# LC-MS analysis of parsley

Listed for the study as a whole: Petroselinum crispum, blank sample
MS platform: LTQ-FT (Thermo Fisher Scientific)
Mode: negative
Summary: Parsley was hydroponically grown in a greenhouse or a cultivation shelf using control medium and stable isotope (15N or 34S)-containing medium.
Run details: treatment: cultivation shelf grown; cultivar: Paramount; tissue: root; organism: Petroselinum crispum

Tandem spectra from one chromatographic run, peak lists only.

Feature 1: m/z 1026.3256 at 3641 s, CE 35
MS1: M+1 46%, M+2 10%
**top** 768.2194 / 769.2197
**mid** 734.2729 / 750.2178 / 751.2750 / 982.3313 / 983.4817 / 1009.3955
**low** 639.1751 / 640.3093 / 716.2649 / 735.4097 / 1008.2878

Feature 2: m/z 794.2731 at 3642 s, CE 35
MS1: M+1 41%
**top** 504.2739 / 750.3088 / 776.3049
**high** 470.2725 / 486.1888 / 665.2943
**mid** 254.1260 / 323.1418 / 341.2153 / 408.2787 / 452.2536 / 716.2247 / 732.4481 / 775.6215

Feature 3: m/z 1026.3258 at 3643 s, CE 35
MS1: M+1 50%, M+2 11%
**top** 768.2139
**mid** 734.2642 / 750.1998 / 982.4045 / 1008.2352
**low** 639.2620 / 716.2177 / 964.3096

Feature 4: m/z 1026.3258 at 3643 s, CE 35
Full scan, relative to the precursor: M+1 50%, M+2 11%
**top** 768.2808 / 769.2445
**mid** 639.2065 / 734.2568 / 735.3096 / 750.2134 / 751.2279 / 983.3428 / 1009.3701
**low** 640.3217 / 716.3885 / 717.2399 / 965.4194 / 982.3806

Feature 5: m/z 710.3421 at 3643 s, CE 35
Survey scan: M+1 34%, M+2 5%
**top** 306.0636 / 692.3373
**mid** 272.2728 / 402.2163 / 404.9164 / 471.5289 / 597.3890 / 614.1097 / 622.1718 / 661.6556 / 665.0404 / 674.4514 / 682.4116 / 691.5316

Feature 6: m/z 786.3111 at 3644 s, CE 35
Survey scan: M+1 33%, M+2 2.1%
**top** 636.2192
**high** 306.0808
**mid** 315.2620 / 560.2960 / 754.1337 / 768.2639
**low** 254.1836 / 272.2430 / 288.0492 / 604.2523 / 618.2761 / 622.1404 / 678.0764 / 722.2623

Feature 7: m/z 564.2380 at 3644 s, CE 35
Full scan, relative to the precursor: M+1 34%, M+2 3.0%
**top** 272.0557
**high** 254.1572 / 269.0750 / 270.1720 / 291.3326 / 306.0400 / 520.3624 / 546.3899
**mid** 179.0153 / 210.1126 / 311.9987 / 432.2263 / 435.2815 / 486.4330

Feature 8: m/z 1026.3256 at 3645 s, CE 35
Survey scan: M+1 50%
**top** 768.2359
**mid** 734.3157 / 750.2089 / 982.4243 / 1008.2426
**low** 639.1775 / 716.2200 / 964.3706

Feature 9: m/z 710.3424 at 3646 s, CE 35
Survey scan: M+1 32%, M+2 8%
**top** 306.1968
**high** 692.4262
**mid** 357.2324 / 460.1933 / 462.5514 / 500.5405 / 504.4498 / 588.5027 / 620.4200 / 663.8706 / 665.7120 / 666.5351 / 672.1782 / 688.4818

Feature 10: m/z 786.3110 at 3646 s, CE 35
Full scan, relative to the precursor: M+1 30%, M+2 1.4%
**top** 636.2504
**high** 306.1219
**mid** 315.2245 / 560.3419 / 754.2604
**low** 254.1398 / 272.2579 / 288.3089 / 604.1179 / 618.1763 / 768.1764

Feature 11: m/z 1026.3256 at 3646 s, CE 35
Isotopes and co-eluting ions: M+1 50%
**top** 768.2772 / 769.2301
**mid** 734.1538 / 735.3503 / 750.2650 / 751.2996 / 983.4224 / 1009.5128
**low** 605.2482 / 639.1478 / 640.1871 / 717.3278 / 965.3499 / 1008.7107

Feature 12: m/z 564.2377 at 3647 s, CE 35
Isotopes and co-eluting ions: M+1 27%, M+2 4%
**top** 270.1535 / 272.1646
**high** 254.1360 / 269.1591 / 306.1600 / 546.1896
**mid** 288.1617 / 291.2393 / 352.1914 / 432.2498 / 435.2123 / 444.3647 / 486.3115 / 520.2313

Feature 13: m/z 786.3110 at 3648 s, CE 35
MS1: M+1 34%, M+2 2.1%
**top** 636.2581
**high** 306.1700 / 754.3034
**mid** 315.2867 / 560.3314 / 768.2327
**low** 254.0248 / 272.0269 / 288.2778 / 604.2648 / 618.2258 / 622.3128 / 742.1713 / 753.6910

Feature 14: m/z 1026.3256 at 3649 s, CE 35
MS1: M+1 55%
**top** 768.3118
**mid** 734.2483 / 750.1995 / 982.3856 / 1008.1687
**low** 639.0864 / 716.2942 / 964.3145

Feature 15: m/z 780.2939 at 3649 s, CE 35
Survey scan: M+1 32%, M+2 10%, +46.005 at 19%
**top** 504.2305 / 762.3066
**high** 375.1901 / 486.1992
**mid** 254.0573 / 288.1990 / 323.1641 / 452.1152 / 468.2137 / 470.1335 / 651.4480 / 728.3684 / 736.4534 / 746.3901

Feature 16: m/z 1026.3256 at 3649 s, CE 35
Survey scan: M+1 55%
**top** 769.3057
**high** 768.2393
**mid** 735.1883 / 750.3026 / 751.2362 / 965.3208 / 983.3735 / 1009.3049
**low** 640.2542 / 717.3612 / 734.2303

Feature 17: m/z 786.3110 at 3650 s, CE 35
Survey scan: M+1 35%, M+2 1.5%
**top** 306.1654 / 636.2507
**high** 754.2111
**mid** 315.2926 / 560.2779
**low** 254.1083 / 272.1932 / 288.1375 / 622.2540 / 722.1382 / 768.1933

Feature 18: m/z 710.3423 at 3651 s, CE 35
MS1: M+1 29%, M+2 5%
**top** 306.1782
**mid** 272.1861 / 288.1130 / 461.5220 / 523.4062 / 565.1517 / 578.0543 / 590.1700 / 592.3997 / 630.1123 / 664.6296 / 665.3078 / 691.7418 / 692.4375

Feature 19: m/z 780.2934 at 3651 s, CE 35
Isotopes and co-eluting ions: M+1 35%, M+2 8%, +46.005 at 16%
**top** 504.2298 / 762.2487
**high** 375.2391 / 486.1611 / 651.3229 / 728.3144 / 746.2822
**mid** 254.1670 / 288.0702 / 306.0534 / 323.1583 / 442.2779 / 452.2827 / 736.3004

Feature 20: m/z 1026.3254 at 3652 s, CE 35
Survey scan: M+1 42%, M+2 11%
**top** 768.2388
**mid** 750.1775 / 982.3806 / 1008.1974
**low** 639.2846 / 716.2875 / 734.2137 / 964.4485

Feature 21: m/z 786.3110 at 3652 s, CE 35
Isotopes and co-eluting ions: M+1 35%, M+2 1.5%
**top** 637.2141
**high** 306.1318 / 636.2152
**mid** 307.1339 / 315.2253 / 316.1711 / 560.4058 / 561.3669 / 709.8168 / 755.2935 / 769.3928
**low** 272.0469 / 456.6566 / 754.3140

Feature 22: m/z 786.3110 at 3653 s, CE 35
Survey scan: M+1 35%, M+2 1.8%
**top** 636.2298
**high** 306.1567 / 754.3116
**mid** 315.2702 / 560.3500
**low** 272.2217 / 288.1777 / 604.2567 / 618.3631 / 622.3076 / 722.4822 / 742.3865 / 753.6868 / 768.2994

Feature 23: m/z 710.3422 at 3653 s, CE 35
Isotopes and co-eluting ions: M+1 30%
**top** 306.2712
**high** 692.2558
**mid** 346.2028 / 461.4683 / 462.5226 / 490.4550 / 536.5045 / 557.2574 / 580.2970 / 645.2746 / 646.8610 / 666.2220 / 674.2769 / 680.5814

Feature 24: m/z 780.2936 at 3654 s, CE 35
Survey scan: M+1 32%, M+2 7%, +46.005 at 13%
**top** 504.2338 / 762.2243
**high** 375.1694 / 486.2650 / 728.3404 / 746.3058
**mid** 254.1222 / 288.1340 / 452.2231 / 470.3157 / 520.1789 / 522.3286 / 651.4167 / 744.2592

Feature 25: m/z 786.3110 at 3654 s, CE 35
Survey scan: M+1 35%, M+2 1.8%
**top** 637.2784
**high** 306.1776
**mid** 307.1827 / 315.1917 / 316.1743 / 561.1866 / 636.3186 / 723.2053 / 755.2047
**low** 254.1759 / 288.1441 / 456.4282 / 623.2272 / 769.4245

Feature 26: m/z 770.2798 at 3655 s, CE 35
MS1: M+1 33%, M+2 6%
**top** 550.3041 / 726.2798
**high** 518.2925 / 708.1212
**mid** 306.0796 / 593.7430 / 594.3970 / 676.0397 / 690.4086 / 720.2041 / 723.5685 / 738.2276 / 751.6768 / 752.4326

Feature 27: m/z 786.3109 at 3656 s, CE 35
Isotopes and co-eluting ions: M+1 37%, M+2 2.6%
**top** 636.2596
**high** 306.0754 / 754.2222
**mid** 315.2535 / 560.3174 / 768.2902
**low** 254.0039 / 272.1653 / 604.1541 / 618.4507 / 622.1139

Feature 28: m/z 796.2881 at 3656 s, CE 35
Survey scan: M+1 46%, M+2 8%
**top** 778.4041
**mid** 254.1496 / 286.1998 / 323.1044 / 452.2184 / 504.1863 / 667.3159 / 734.4393 / 752.4216 / 760.1716 / 777.6804
**low** 383.2297 / 649.3536 / 709.3947

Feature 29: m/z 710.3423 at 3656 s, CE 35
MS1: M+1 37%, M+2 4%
**top** 306.0931 / 692.3602
**high** 390.2374 / 563.2234 / 592.5832 / 614.7240 / 666.4835 / 700.7529
**mid** 272.0369 / 534.5172 / 663.2935 / 664.2568 / 674.4717 / 689.8063

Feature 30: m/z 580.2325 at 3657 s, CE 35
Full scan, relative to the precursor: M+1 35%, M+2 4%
**top** 536.2183
**high** 272.2307 / 518.2422
**mid** 254.1570 / 260.2765 / 304.1418 / 306.2503 / 307.1353 / 320.0870 / 484.2955 / 562.2313
**low** 276.1438 / 416.1811 / 519.5046

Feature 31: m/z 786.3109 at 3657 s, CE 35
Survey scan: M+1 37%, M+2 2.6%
**top** 637.3018
**high** 306.1498
**mid** 254.1667 / 307.0937 / 315.3364 / 316.3925 / 456.4407 / 560.4275 / 561.4695 / 636.2895 / 755.1349 / 769.3691
**low** 455.8035 / 529.5525

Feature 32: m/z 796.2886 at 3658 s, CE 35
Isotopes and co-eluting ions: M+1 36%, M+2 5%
**top** 778.2546
**mid** 254.0913 / 452.1968 / 504.2567 / 667.3398 / 734.3774 / 760.3503
**low** 286.2109 / 323.2329 / 383.2842 / 486.2615 / 580.1535 / 709.4206 / 752.3458

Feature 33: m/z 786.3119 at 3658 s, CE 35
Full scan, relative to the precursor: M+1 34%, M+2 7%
**top** 636.2850
**high** 306.0752 / 754.3126
**mid** 287.9573 / 315.3352 / 560.3558
**low** 254.1406 / 271.9943 / 454.4086 / 456.1533 / 507.2102 / 604.0935 / 618.1577 / 622.4475

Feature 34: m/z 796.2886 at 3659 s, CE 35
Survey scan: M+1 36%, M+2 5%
**top** 778.3022 / 779.2613
**mid** 452.1798 / 504.2763 / 667.3942 / 668.3478 / 709.3265 / 734.2982 / 735.3066 / 760.2689 / 761.3642
**low** 383.2267 / 470.4119 / 486.3108

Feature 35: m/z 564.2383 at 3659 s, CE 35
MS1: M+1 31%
**top** 269.2155 / 270.1689 / 272.1868
**high** 254.0816 / 306.1735 / 432.4027 / 546.2436
**mid** 179.0358 / 291.3145 / 420.3870 / 435.2961 / 486.3544 / 502.4232 / 520.1244

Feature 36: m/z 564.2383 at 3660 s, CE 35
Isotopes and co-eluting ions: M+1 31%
**top** 272.1742 / 306.1791
**high** 254.1507
**mid** 179.1059 / 288.0804 / 293.2946 / 470.1020 / 530.2184 / 548.4796
**low** 210.0225 / 308.3447 / 437.4042 / 512.4319 / 520.1226

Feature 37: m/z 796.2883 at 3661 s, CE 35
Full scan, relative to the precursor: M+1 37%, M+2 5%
**top** 778.2734
**mid** 254.1510 / 452.1707 / 667.3102 / 709.2441 / 734.4354 / 760.2496 / 777.6193
**low** 341.2100 / 486.1482 / 504.1857 / 580.1935 / 649.2036 / 752.4246

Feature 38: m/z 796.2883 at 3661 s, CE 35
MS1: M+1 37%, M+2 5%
**top** 778.2690
**high** 779.3056
**mid** 254.0770 / 452.1299 / 470.2625 / 667.3044 / 668.2858 / 709.4945 / 734.3222 / 735.4339 / 760.3793
**low** 486.2303 / 504.1830 / 761.3602

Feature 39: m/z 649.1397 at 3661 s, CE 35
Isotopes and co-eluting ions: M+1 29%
**top** 605.3149
**mid** 603.1434 / 631.2452
**low** 307.0352 / 498.4717 / 553.1238 / 561.9870 / 573.5461 / 595.6157 / 599.3466 / 613.1058 / 626.6170 / 627.4185 / 630.4256

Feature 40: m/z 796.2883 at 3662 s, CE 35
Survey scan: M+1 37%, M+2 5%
**top** 779.3030 / 780.2789
**mid** 253.9963 / 486.1821 / 504.1963 / 538.3015 / 540.2910 / 668.3382 / 669.3539 / 735.2845 / 736.4077 / 761.2050 / 762.2382
**low** 452.2278

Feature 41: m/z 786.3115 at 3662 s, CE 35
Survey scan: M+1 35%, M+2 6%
**top** 306.0685 / 636.3461
**high** 754.3286
**mid** 315.0245 / 456.2208 / 560.3416 / 618.2360 / 742.4821
**low** 260.1161 / 288.0881 / 319.9208 / 455.5582 / 635.6899 / 750.5362

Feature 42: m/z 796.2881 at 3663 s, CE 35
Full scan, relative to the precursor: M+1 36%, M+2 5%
**top** 778.2856
**mid** 254.1560 / 452.2968 / 667.4041 / 734.3647 / 752.3408 / 760.3311
**low** 286.1684 / 460.3082 / 470.2400 / 486.1105 / 504.3277 / 649.3129 / 709.3951

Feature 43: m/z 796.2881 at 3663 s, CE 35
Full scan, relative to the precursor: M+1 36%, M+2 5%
**top** 778.2311 / 779.3345
**mid** 254.1147 / 286.0900 / 383.1430 / 452.2321 / 470.2937 / 667.3860 / 668.4276 / 735.3394 / 760.2841 / 761.2817
**low** 325.1986 / 734.3059

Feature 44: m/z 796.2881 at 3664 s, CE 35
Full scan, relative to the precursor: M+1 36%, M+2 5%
**top** 779.2666 / 780.3461
**mid** 442.2162 / 452.2247 / 486.2586 / 504.2359 / 668.2924 / 669.3061 / 710.3203 / 735.4504 / 761.2991
**low** 255.0084 / 540.1569 / 736.3442

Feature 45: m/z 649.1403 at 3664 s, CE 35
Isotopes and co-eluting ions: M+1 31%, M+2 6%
**top** 605.2026
**low** 399.2358 / 518.2399 / 589.3006 / 602.1212 / 605.8281 / 613.3897 / 619.2761 / 631.4095 / 634.6160

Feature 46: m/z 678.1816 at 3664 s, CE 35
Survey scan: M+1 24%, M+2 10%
**top** 306.1665
**high** 303.1773 / 598.1918
**mid** 223.1658 / 254.1705 / 272.1951 / 288.1717 / 374.1248 / 631.9293 / 660.2819
**low** 221.0504 / 579.9318 / 634.1812 / 669.1102

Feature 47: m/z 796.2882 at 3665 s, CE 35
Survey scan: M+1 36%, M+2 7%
**top** 778.3008
**mid** 254.1373 / 452.2216 / 667.2578 / 709.3525 / 734.3535 / 760.3811
**low** 323.0598 / 383.2596 / 470.3115 / 486.3708 / 504.2973 / 649.3460 / 752.3890

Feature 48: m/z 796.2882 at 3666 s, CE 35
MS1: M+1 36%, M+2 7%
**top** 778.2831 / 779.2997
**mid** 254.1273 / 452.1431 / 486.1431 / 649.3755 / 667.3211 / 668.4238 / 709.4307 / 710.3179 / 734.2574 / 735.3644 / 761.2678
**low** 383.2104

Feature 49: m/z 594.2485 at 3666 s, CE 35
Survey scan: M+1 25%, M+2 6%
**top** 272.1812 / 321.3176
**high** 254.1123 / 562.2573 / 576.2991
**mid** 179.1898 / 289.1769 / 307.1625 / 336.0324 / 431.2043 / 465.2870 / 547.5478
**low** 275.1775 / 474.1206

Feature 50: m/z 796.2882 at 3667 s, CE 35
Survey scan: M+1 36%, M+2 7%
**top** 779.3242 / 780.2748
**mid** 486.1571 / 504.2017 / 540.2153 / 668.3546 / 669.3951 / 710.1456 / 711.4220 / 735.4737 / 753.3895 / 761.3248 / 762.3354 / 778.7175

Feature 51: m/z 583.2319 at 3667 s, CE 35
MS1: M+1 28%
**top** 253.0251
**mid** 225.0459 / 271.1271 / 565.2657
**low** 181.1053 / 209.0517 / 306.1299 / 307.1228 / 454.2999 / 564.6253

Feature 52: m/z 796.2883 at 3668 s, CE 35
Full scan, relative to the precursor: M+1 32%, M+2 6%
**top** 778.3031
**mid** 254.1892 / 452.2508 / 504.2126 / 667.4080 / 734.4067 / 760.2958
**low** 286.1104 / 323.0634 / 470.2910 / 486.2295 / 649.2175 / 709.3245 / 752.4352

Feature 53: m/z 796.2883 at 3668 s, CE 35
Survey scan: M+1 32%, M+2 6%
**top** 778.3082 / 779.2906
**mid** 254.1956 / 452.2308 / 504.1875 / 650.3320 / 667.4227 / 668.4305 / 709.3624 / 734.3411 / 735.3119
**low** 323.1587 / 486.1895 / 761.2708

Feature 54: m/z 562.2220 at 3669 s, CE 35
**top** 272.1531
**high** 269.1138 / 275.2905 / 518.2703
**mid** 179.1106 / 254.1462 / 289.1997 / 307.1969 / 418.2243 / 431.3549 / 443.2614 / 484.3495 / 500.3306 / 544.2580

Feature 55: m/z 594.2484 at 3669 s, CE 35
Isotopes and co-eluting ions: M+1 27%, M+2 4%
**top** 272.1908 / 321.2026
**high** 254.0842 / 336.1911 / 576.3439
**mid** 179.1279 / 210.0579 / 288.9735 / 450.3163 / 534.3221 / 550.1099 / 562.2925 / 575.7429
**low** 235.2205

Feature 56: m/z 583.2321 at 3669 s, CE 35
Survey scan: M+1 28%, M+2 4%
**top** 253.0198
**mid** 209.0605 / 225.0729 / 271.0671 / 565.2466
**low** 306.1077 / 307.1913

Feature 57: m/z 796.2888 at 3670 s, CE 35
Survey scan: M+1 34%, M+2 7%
**top** 778.2524
**mid** 383.1264 / 452.2755 / 486.2057 / 504.1597 / 667.4522 / 709.3515 / 734.3738
**low** 254.1054 / 408.2403 / 470.1768 / 580.1758 / 649.3543 / 760.2657

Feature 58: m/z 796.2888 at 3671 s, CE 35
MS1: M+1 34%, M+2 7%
**top** 778.2700
**high** 779.3763
**mid** 452.2076 / 470.0181 / 486.1561 / 504.2154 / 667.3553 / 668.3712 / 709.3751 / 734.3242 / 735.3904 / 760.3282
**low** 752.3025 / 761.2051

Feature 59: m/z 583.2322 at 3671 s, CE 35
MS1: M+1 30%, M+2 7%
**top** 253.0244
**mid** 225.0855 / 271.0945 / 565.1652
**low** 208.9853 / 306.0372

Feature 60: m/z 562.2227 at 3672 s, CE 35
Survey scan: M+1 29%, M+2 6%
**top** 269.1606 / 272.1769
**high** 254.0670 / 500.1266 / 518.1980 / 544.2792
**mid** 179.0240 / 273.2403 / 289.2205 / 304.2365 / 374.1811 / 386.4748 / 418.2469 / 443.1818

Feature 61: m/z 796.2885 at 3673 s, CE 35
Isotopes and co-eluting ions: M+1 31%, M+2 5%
**top** 778.3264
**mid** 254.0500 / 417.2634 / 504.3931 / 667.2875 / 709.2892 / 734.3793 / 760.3353 / 777.6524
**low** 286.0689 / 341.1606 / 452.2128 / 486.2880 / 649.2132

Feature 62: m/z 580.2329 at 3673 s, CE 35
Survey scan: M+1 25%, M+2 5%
**top** 272.1592 / 307.2029
**high** 254.1277 / 548.3736 / 562.3291
**mid** 167.0792 / 179.0597 / 209.9626 / 287.9590 / 304.0837 / 306.0696 / 320.2986 / 355.1514 / 536.3166

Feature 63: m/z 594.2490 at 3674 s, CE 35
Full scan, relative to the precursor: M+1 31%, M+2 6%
**top** 272.0656 / 321.2934 / 336.1417
**high** 576.2155
**mid** 178.9878 / 254.0899 / 284.2948 / 302.2193 / 318.2751 / 384.2208 / 550.3449
**low** 210.0809 / 289.3405 / 465.0190

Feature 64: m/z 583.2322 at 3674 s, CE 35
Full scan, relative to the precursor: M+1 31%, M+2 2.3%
**top** 253.0105
**mid** 225.0605 / 271.1491 / 565.2327
**low** 196.0805 / 209.0792

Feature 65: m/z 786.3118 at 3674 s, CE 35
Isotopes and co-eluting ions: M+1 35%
**top** 636.3378
**high** 306.2045 / 754.2640
**mid** 254.2503 / 315.2274 / 455.2748 / 456.3243 / 560.3170 / 588.3579
**low** 288.0506 / 454.3438 / 461.3375 / 523.3262 / 739.6216

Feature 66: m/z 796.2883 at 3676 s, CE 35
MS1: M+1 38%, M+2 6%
**top** 778.3197
**high** 777.7068
**mid** 254.2084 / 323.0554 / 452.1050 / 470.2521 / 486.1774 / 504.3223 / 538.2338 / 649.3292 / 667.3754 / 709.2496 / 734.3858 / 760.1298

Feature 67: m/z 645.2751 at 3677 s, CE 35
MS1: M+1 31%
**top** 601.4295
**low** 419.3516 / 467.3066 / 581.1260

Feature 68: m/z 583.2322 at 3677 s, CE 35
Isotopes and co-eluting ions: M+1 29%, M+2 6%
**top** 253.0312
**mid** 209.0103 / 225.0462 / 271.0678 / 565.2236
**low** 272.1607 / 306.2109 / 454.3260

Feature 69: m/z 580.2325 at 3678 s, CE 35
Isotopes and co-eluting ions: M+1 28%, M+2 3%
**top** 272.1324 / 307.2097
**high** 254.0289
**mid** 179.0871 / 233.0035 / 289.2024 / 304.1271 / 306.2046 / 332.1373 / 536.3912 / 562.1614
**low** 245.2638 / 433.3687 / 548.4483

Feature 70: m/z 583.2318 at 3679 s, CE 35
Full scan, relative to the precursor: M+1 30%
**top** 253.1006
**high** 271.0828
**mid** 224.9984 / 565.0772
**low** 177.9030 / 209.1603 / 304.2366 / 306.1016 / 521.4276 / 536.6248

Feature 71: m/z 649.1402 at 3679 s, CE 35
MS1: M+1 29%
**top** 605.1619
**mid** 553.3902 / 603.0765 / 630.9013
**low** 272.1093 / 529.4849 / 533.7056 / 571.4717 / 587.8082 / 589.3866

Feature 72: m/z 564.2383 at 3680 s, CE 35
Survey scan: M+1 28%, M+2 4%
**top** 269.1173 / 270.0750 / 272.1975 / 306.1233
**high** 254.1625 / 546.2360
**mid** 178.9592 / 268.1642 / 271.1773 / 291.2498 / 385.1683 / 420.3090 / 432.2609 / 520.3509

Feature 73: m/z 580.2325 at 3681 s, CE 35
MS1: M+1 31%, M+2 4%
**top** 272.1324 / 307.1916
**high** 254.0665 / 562.2610
**mid** 178.9048 / 210.2301 / 261.0524 / 289.1866 / 304.1944 / 306.2159 / 325.1932 / 373.3618 / 417.2441 / 451.2895

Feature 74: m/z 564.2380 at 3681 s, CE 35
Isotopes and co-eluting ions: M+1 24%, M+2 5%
**top** 269.1041 / 270.1911 / 272.0734 / 306.2255
**high** 254.1771 / 291.2037 / 432.2503 / 546.2018
**mid** 179.0579 / 288.0841 / 386.2953 / 431.2000 / 435.2322 / 520.3389

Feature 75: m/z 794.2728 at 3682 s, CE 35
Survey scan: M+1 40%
**top** 631.4481
**high** 536.2647 / 632.4777 / 776.2853
**mid** 375.1343 / 458.2860 / 486.2611 / 502.3383 / 504.1756 / 518.1611 / 569.4583 / 613.5424 / 665.2761 / 750.2935

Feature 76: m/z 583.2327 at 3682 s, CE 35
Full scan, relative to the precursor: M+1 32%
**top** 253.0967
**mid** 209.0354 / 225.1385 / 271.1566 / 565.0755
**low** 304.0811 / 539.1938

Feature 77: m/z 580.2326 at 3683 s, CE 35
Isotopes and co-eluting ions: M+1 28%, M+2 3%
**top** 272.0851 / 307.2210
**high** 254.0544 / 562.2746
**mid** 179.0864 / 210.2596 / 245.1021 / 261.1392 / 304.0937 / 306.1560 / 374.2601 / 433.4236 / 518.1689 / 536.1280

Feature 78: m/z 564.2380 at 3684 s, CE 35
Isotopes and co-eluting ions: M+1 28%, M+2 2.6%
**top** 268.9998 / 270.0731 / 272.1219 / 306.0911
**high** 254.0851 / 291.3104 / 432.1560 / 520.2136 / 546.3717
**mid** 178.9879 / 288.1335 / 386.2394 / 468.2418 / 502.7629

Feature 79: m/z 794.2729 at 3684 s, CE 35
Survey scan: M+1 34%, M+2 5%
**top** 631.5129
**high** 632.5640
**mid** 486.2626 / 504.2692 / 518.1561 / 536.2485 / 569.5590 / 613.4957 / 750.2695 / 776.3063
**low** 502.2603 / 570.6120 / 614.5121 / 673.5533

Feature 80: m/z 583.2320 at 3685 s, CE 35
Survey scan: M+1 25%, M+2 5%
**top** 253.1345
**mid** 225.0686 / 271.1040 / 272.1477 / 304.0976 / 564.3380 / 565.2177
**low** 209.0664 / 252.1905 / 304.9719 / 309.3210 / 521.3474 / 537.3841 / 538.5503

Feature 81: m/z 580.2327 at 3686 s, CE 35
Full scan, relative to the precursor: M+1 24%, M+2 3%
**top** 272.1982 / 307.0817
**high** 254.0830 / 562.2361
**mid** 179.0661 / 210.1488 / 289.3247 / 304.1241 / 306.1432 / 322.1904 / 325.0662 / 373.2386 / 451.2130 / 536.1760

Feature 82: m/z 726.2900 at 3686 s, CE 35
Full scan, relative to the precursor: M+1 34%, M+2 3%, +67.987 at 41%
**top** 306.0794 / 468.1763
**mid** 254.0685 / 272.1263 / 376.1773 / 378.1327 / 450.2830 / 564.2724
**low** 288.0886 / 360.1613 / 447.1975 / 636.2718 / 707.4237 / 708.2770

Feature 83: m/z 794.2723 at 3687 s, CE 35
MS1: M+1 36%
**top** 631.4572
**high** 632.5827
**mid** 536.1838 / 569.4552 / 570.5692 / 613.5103 / 673.4697 / 776.2229
**low** 486.2401 / 504.2137 / 518.2062 / 614.6281 / 674.3926 / 750.2836

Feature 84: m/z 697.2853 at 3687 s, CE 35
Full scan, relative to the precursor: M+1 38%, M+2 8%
**top** 511.4418
**mid** 306.3045 / 424.1121 / 679.3367
**low** 367.1054 / 491.3238 / 581.3232 / 634.7401 / 641.3487 / 652.3187 / 653.3932 / 664.6104 / 678.3436

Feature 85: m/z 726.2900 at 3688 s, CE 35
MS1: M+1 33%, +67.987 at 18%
**top** 306.1563 / 468.2465
**high** 378.1306
**mid** 254.1455 / 272.1416 / 288.2324 / 376.2207 / 450.2991 / 564.2188
**low** 358.2781 / 360.0839 / 636.0287 / 708.1411

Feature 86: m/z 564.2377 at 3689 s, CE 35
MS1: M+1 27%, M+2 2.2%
**top** 254.1440 / 272.1595 / 306.0970
**high** 269.0193 / 270.0726 / 291.2896 / 546.0933
**mid** 179.0044 / 210.1517 / 288.0754 / 432.3358 / 435.2617 / 486.4918 / 520.3862

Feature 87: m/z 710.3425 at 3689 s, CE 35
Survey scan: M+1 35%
**top** 306.2457
**mid** 272.2578 / 287.9575 / 378.2095 / 478.0245 / 502.7507 / 545.1320 / 546.4055 / 622.8932 / 691.4455 / 692.2381 / 692.9785 / 701.1301
**low** 498.1464

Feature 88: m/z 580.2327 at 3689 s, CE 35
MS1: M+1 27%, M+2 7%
**top** 272.1772 / 307.3271
**high** 254.1368 / 304.0222
**mid** 178.9065 / 209.8836 / 306.1875 / 325.1031 / 452.3672 / 518.2939 / 536.3110 / 553.4252 / 561.3580 / 562.2659

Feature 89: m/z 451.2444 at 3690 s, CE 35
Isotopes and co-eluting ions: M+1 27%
**top** 299.1884 / 433.2480
**mid** 145.0989 / 223.1659 / 241.0590 / 281.1562 / 282.1428 / 375.3033 / 434.3186
**low** 261.2699 / 267.2548 / 357.3379 / 402.3421 / 407.3542

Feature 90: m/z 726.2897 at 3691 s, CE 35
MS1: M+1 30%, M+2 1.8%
**top** 306.1323 / 468.1446
**mid** 272.1576 / 376.1985 / 378.1436 / 450.1916 / 564.2380
**low** 254.1064 / 288.0757 / 358.1976 / 359.9962 / 636.2994 / 707.1298

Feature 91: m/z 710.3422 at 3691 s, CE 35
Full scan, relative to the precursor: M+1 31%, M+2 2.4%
**top** 306.1636 / 692.4925
**mid** 461.4131 / 494.0611 / 545.3820 / 546.2458 / 564.2469 / 613.8630 / 622.3253 / 666.3976 / 688.1909 / 691.3830
**low** 463.1102 / 662.7687
